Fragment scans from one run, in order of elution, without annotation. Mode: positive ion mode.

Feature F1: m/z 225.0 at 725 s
strong (>30%): 132.0 225.0
medium (5-30%): 76.9 103.9 106.0
weak (<5%): 77.9 178.9

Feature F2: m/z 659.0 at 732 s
strong (>30%): 132.0 659.0
medium (5-30%): 106.0 225.0 475.0 640.9
weak (<5%): 149.9 225.6 317.0 324.8 541.0 549.1 566.9 612.7 623.1

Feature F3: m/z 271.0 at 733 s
strong (>30%): 106.0 132.0 271.1
medium (5-30%): 76.8 178.0 225.0 235.2

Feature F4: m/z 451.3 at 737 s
strong (>30%): 451.1
medium (5-30%): 145.2 153.0 405.2 433.2
weak (<5%): 78.7 105.0 107.0 115.0 119.1 128.5 131.0 157.1 173.2 185.3 189.1 199.2 201.2 220.9 357.9 407.2 409.9

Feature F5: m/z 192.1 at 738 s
strong (>30%): 192.1
medium (5-30%): 76.9 78.9 102.9 105.0 133.0
weak (<5%): 88.9 90.0

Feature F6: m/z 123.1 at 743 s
strong (>30%): 81.8 123.0
medium (5-30%): 55.8 72.8 97.8 114.0
weak (<5%): 69.7 80.0 84.1 95.9 98.7

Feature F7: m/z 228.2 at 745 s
strong (>30%): 175.1 193.1 228.1
medium (5-30%): 66.9 76.8 78.9 80.9 90.9 94.9 105.0 109.1 119.0 133.1 135.1 147.1 211.2
weak (<5%): 137.1 210.1

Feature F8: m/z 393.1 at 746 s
strong (>30%): 311.0 393.0
medium (5-30%): 307.0 308.9 352.0
weak (<5%): 120.9 147.0 179.6 264.4 357.0 374.8

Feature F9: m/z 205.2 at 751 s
strong (>30%): 205.1
medium (5-30%): 128.0 133.1 175.1
weak (<5%): 76.9 78.9 86.8 90.9 102.9 105.0 114.9 119.1 129.0 131.1 145.0 147.1 149.0 162.0 162.9 177.0 189.1 190.0

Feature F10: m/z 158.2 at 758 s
strong (>30%): 158.1
medium (5-30%): 106.9 116.9
weak (<5%): 60.8 62.8 72.9 78.9 102.0 115.0 117.6 129.9 142.0 143.0

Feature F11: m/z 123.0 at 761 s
strong (>30%): 72.8 81.8 123.0
medium (5-30%): 55.7 97.8 113.9

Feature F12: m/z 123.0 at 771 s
strong (>30%): 72.8 81.8 123.0
medium (5-30%): 55.7 113.9
weak (<5%): 95.8 97.8 98.6

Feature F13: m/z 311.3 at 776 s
strong (>30%): 311.0
medium (5-30%): 58.8 72.9 127.1 209.2 237.0 293.0 308.9
weak (<5%): 82.9 96.9 99.0 109.0 111.0 121.0 129.1 135.0 141.1 181.1 193.2 241.2 252.9 255.0

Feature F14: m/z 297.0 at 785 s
strong (>30%): 132.0 251.0 296.9
medium (5-30%): 76.9 103.9 269.0
weak (<5%): 178.1

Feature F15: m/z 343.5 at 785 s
strong (>30%): 132.0 297.0
medium (5-30%): 76.9 103.8 251.0
weak (<5%): 269.0

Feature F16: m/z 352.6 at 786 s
strong (>30%): 311.1 352.2
medium (5-30%): 72.9
weak (<5%): 58.9 96.9 127.1

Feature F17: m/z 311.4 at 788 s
strong (>30%): 72.9 311.0
medium (5-30%): 58.9 84.7 97.0 99.0 115.3 127.1 157.0 209.0 237.0 255.2 293.0 308.9
weak (<5%): 76.4 76.9 82.6 171.2 191.1 193.2 221.2 311.8

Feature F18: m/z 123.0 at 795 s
strong (>30%): 81.8 123.0
medium (5-30%): 72.8 113.9
weak (<5%): 55.7 79.1 97.8 98.8 107.1

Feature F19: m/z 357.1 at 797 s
strong (>30%): 357.0
medium (5-30%): 131.9 146.0 179.1 265.0 310.9 320.7 338.8
weak (<5%): 72.8 76.8 116.9 136.1 191.1 203.0 219.0 252.9 257.2 288.9 292.9 311.5 316.0 347.9

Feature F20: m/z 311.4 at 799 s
strong (>30%): 58.8 72.9 127.1 255.1 293.1
medium (5-30%): 66.9 68.8 74.9 82.9 91.0 97.0 98.9 115.0 125.1 141.0 147.1 184.1 199.1 209.1 227.2 237.1 308.9

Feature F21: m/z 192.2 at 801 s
strong (>30%): 192.1
medium (5-30%): 76.9 88.9 102.9 105.0 133.0
weak (<5%): 79.0 89.9

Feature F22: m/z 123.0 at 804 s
strong (>30%): 81.8 123.0
medium (5-30%): 72.8 113.9
weak (<5%): 55.7 95.5 97.7

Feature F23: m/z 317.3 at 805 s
strong (>30%): 317.1
medium (5-30%): 106.0 132.0 225.0 275.9
weak (<5%): 66.8 116.9 120.8 149.7 155.1 158.2 179.2 199.1 223.8 247.0 257.3 264.9 271.0 281.1 288.0 299.0 315.1

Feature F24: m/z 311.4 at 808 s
strong (>30%): 72.9 311.0
medium (5-30%): 58.8 98.9 127.1 209.1
weak (<5%): 68.8 70.9 74.9 82.9 84.8 96.9 121.0 128.9 143.2 185.2 199.1 209.8 237.1 255.4 293.0 309.0

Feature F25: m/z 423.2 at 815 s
strong (>30%): 341.1 423.0
medium (5-30%): 382.1 405.0
weak (<5%): 98.9 112.9 115.9 122.9 125.0 128.9 139.0 157.0 170.9 173.0 189.1 239.1 340.0 346.9 365.2 377.0 387.0 402.5

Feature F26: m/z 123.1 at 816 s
strong (>30%): 81.7 123.0
medium (5-30%): 55.7 72.8 97.8 113.9
weak (<5%): 98.8 114.8

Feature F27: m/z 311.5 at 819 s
strong (>30%): 58.8 72.9 127.1
medium (5-30%): 70.8 74.9 82.8 84.8 96.9 99.0 111.1 115.1 129.0 143.1 157.1 171.2 185.0 199.1 209.1 267.7 293.0 309.0
weak (<5%): 86.7

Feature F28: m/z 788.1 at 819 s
strong (>30%): 527.0 614.0 701.1 788.1

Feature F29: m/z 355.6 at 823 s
strong (>30%): 79.0 90.9 245.2 263.1 314.1 337.1 355.9
medium (5-30%): 64.9 66.9 72.9 80.9 94.9 104.9 109.1 118.8 121.1 133.1 147.1 181.2 252.3 267.9 313.2

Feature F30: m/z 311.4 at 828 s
strong (>30%): 72.9 311.1
medium (5-30%): 58.8 96.9 99.0 127.0 157.1 308.9
weak (<5%): 69.1 71.0 74.8 80.9 84.8 111.1 128.8 143.1 185.2 226.9 237.0 241.2 281.1 293.0

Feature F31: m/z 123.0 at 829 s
strong (>30%): 81.8 123.0
medium (5-30%): 72.8 97.9 113.9
weak (<5%): 55.8 108.0

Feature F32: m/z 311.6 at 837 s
strong (>30%): 58.9 72.9 127.1
medium (5-30%): 74.9 83.1 94.8 97.0 98.9 171.1
weak (<5%): 157.1 213.1 269.2 283.1 309.1

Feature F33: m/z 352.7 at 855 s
strong (>30%): 72.9 311.2 353.1
medium (5-30%): 58.9 96.9 127.0 312.1 329.1 335.0
weak (<5%): 213.1

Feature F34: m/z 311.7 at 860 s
strong (>30%): 58.8 72.8 127.1
medium (5-30%): 75.0 96.9 98.9 111.1 141.1 157.2 171.1 227.2 241.1 312.0
weak (<5%): 66.7 84.8

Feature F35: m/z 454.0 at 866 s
strong (>30%): 453.6
medium (5-30%): 172.9 215.8 318.6 363.7
weak (<5%): 128.8 143.8 173.9 202.2 216.8 218.8 229.7 244.7 245.7 246.8 274.7 289.6 290.7 319.6 379.6 408.6 413.1

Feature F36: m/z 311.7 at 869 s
strong (>30%): 58.8 72.9 312.1
medium (5-30%): 75.0 76.7 84.8 96.9 98.9 111.1 127.1 185.2 199.2 221.2 227.2 241.3 265.8

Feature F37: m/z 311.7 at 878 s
strong (>30%): 58.8 72.9 98.9 127.0
medium (5-30%): 69.0 70.8 74.9 84.9 97.0 113.0 115.1 143.2 157.1 213.1 227.2 241.3 309.0 311.9
weak (<5%): 56.6 67.0 83.1 185.1

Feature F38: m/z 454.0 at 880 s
strong (>30%): 453.6
medium (5-30%): 172.9 215.7 318.6 363.6 408.6
weak (<5%): 128.8 143.9 144.8 173.9 174.9 201.8 216.8 218.8 246.7 274.7 290.7 379.6 413.0 436.0

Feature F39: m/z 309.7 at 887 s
strong (>30%): 309.9
medium (5-30%): 194.1 233.0 266.9 268.9 291.8 298.5 301.5
weak (<5%): 72.7 156.1 162.9 164.9 176.0 180.0 193.1 202.7 203.7 233.7 249.0 250.8 287.2 291.5

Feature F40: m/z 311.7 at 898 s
strong (>30%): 72.9 97.0 127.1 312.0
medium (5-30%): 58.8 68.9 74.8 82.9 84.9 94.9 99.0 157.1 184.9 199.2 211.2 222.0 227.0 241.1 269.2 270.8 283.1
weak (<5%): 70.9

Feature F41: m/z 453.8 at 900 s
strong (>30%): 453.6
medium (5-30%): 172.8 274.7 318.7 363.7
weak (<5%): 128.9 143.9 144.9 173.8 199.9 201.9 215.8 245.7 246.8 262.8 273.7 289.6 290.6 319.7 379.6 408.6

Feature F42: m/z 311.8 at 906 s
strong (>30%): 72.9 312.0
medium (5-30%): 58.9 73.9 98.9 127.0 270.9
weak (<5%): 84.9 96.9 99.5 114.7 127.8 138.9 157.1 167.1 189.2 194.1 210.1 255.1 265.9 281.0 293.9

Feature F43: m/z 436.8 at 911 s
strong (>30%): 339.2 395.2 437.0
medium (5-30%): 58.8 70.8 72.9 94.9 96.9 151.1 283.1 324.1 357.2 390.6 418.7 428.1
weak (<5%): 113.1 155.3 194.9

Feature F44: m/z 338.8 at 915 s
strong (>30%): 321.1 339.1
medium (5-30%): 97.0 240.1 303.2 322.2
weak (<5%): 66.7 68.9 78.9 91.0 99.9 111.0 114.9 121.0 123.1 125.2 128.2 135.1 163.3 181.0 212.2 254.2

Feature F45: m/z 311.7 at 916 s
strong (>30%): 72.8 127.1 312.0
medium (5-30%): 58.8 71.0 74.8 82.8 96.9 98.9 114.9 171.1 199.2 213.1 222.1 226.0 227.2 241.1 253.1 255.1 293.6 308.9 309.9

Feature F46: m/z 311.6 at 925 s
strong (>30%): 58.8 72.9 99.0 127.1
medium (5-30%): 69.0 70.9 74.9 85.0 94.9 97.0 101.0 111.1 113.0 115.1 129.1 143.1 157.2 185.1 213.2 227.2 241.4 308.9

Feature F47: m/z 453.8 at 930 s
strong (>30%): 453.6
medium (5-30%): 172.8 215.8 318.7 363.6
weak (<5%): 128.8 143.8 144.8 173.9 201.8 216.7 218.8 228.9 245.7 246.8 273.7 274.7 290.7 339.1 408.1 408.6 413.0

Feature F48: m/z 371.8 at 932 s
strong (>30%): 355.9 371.9
medium (5-30%): 72.9 73.9 251.9 267.9 311.2 330.7 354.9
weak (<5%): 140.9 250.0 269.9

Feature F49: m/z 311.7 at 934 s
strong (>30%): 72.9 311.9
medium (5-30%): 58.8 68.9 74.9 82.7 84.9 96.9 99.0 111.0 127.1 129.0 185.1 222.2 241.1 248.3 253.0 283.1 293.9
weak (<5%): 199.1 270.8

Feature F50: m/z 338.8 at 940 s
strong (>30%): 339.0
medium (5-30%): 321.0 322.2
weak (<5%): 79.0 80.9 85.0 109.0 114.8 120.9 218.9 228.9 237.1 241.1 246.9 280.0 283.0 292.9

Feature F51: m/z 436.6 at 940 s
strong (>30%): 436.2
medium (5-30%): 96.9 339.2 395.2
weak (<5%): 58.9 72.8 84.9 94.8 113.0 283.2

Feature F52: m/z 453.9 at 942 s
strong (>30%): 453.6
medium (5-30%): 172.8 215.7 318.7 363.7 408.7
weak (<5%): 128.9 143.8 144.8 173.9 201.9 216.8 228.8 244.7 245.7 246.7 274.7 290.6 319.5 379.6 413.0 435.7

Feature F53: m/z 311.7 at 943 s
strong (>30%): 58.9 72.9 97.0 127.1 311.9
medium (5-30%): 68.8 74.8 99.0 111.1 129.0 185.2 197.0 199.2 225.1 241.1 252.8 255.1 269.2 270.7
weak (<5%): 56.7 113.2 249.1

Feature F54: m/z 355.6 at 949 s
strong (>30%): 314.2 355.9
medium (5-30%): 60.9 72.9 73.9 74.8 76.0 94.8 129.1 131.0 245.2 251.0 267.0 267.9 268.9 313.2 326.7 332.1 337.1 337.8
weak (<5%): 175.1 263.0

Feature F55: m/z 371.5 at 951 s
strong (>30%): 311.2 354.9 371.1
medium (5-30%): 58.8 72.9 111.0 127.0 266.9 329.2 353.1
weak (<5%): 251.0 268.9

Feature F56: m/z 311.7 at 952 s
strong (>30%): 58.8 72.9 96.8 127.1
medium (5-30%): 80.6 83.1 94.9 99.0 129.0 171.1 185.2 199.1 227.1 281.2 308.9
weak (<5%): 66.8 86.9 111.0 141.1 157.3 301.1

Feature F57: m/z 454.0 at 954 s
strong (>30%): 453.6
medium (5-30%): 172.9 215.8 318.7 363.6
weak (<5%): 128.8 143.9 144.8 199.7 201.8 216.7 218.8 244.7 245.7 246.7 273.7 274.7 289.7 290.6 408.5 412.9

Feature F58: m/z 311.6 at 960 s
strong (>30%): 72.9 96.9 99.0 127.1
medium (5-30%): 58.8 70.9 74.9 84.9 94.8 111.2 129.1 143.1 157.0 199.1 213.2 227.3 308.9
weak (<5%): 115.1 185.7 255.2

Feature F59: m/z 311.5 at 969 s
strong (>30%): 58.8 72.9 96.9 98.9 127.1
medium (5-30%): 69.0 74.8 82.9 85.0 111.0 113.0 129.1 143.2 157.1 171.1 185.1 199.2 213.2 227.4 241.3 303.0 309.0

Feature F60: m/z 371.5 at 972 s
strong (>30%): 311.2 371.1
medium (5-30%): 58.8 72.9 127.1 129.1 329.2 353.1 354.9

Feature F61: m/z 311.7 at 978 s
strong (>30%): 72.9 127.1
medium (5-30%): 58.8 70.9 74.9 96.9 98.9 110.9 157.1 171.1 185.3 199.1 213.1 227.2 283.2
weak (<5%): 68.9 143.1 168.7 241.1 308.9

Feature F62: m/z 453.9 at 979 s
strong (>30%): 453.6
medium (5-30%): 172.9 318.6 363.7 408.6
weak (<5%): 128.8 143.8 144.9 173.8 201.8 215.8 216.9 217.7 218.9 228.7 244.7 245.7 246.8 262.8 273.7 274.7 413.1

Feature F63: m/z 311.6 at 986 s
strong (>30%): 58.9 72.9 96.9 127.1
medium (5-30%): 56.7 70.9 74.8 84.9 98.9 111.1 129.1 143.2 157.1 171.1 185.2 213.1 227.2 241.1 269.2 283.2 309.0 311.9

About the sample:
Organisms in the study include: Phyllanthus emblica, Terminalia bellirica, Terminalia chebula
Acquired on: Sciex QTRAP 6500
Preparation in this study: Methanol extract of Triphala; LC-MS/MS on a Sciex QTRAP 6500 in positive mode with information-dependent acquisition (EMS-EPI).
Study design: Global LC-MS/MS profiling of the constituent metabolites of Triphala, an Ayurvedic herbal formulation made from three dried fruit extracts. The design is descriptive profiling of the formulation, with no comparison groups.
Sample: extract: methanol; material: Triphala herbal formulation (dried fruit extract mixture); method: positive mode, IDA EMS-EPI, QTRAP 6500
Study: Global LC-MS/MS based metabolomic profiling of Triphala
MassIVE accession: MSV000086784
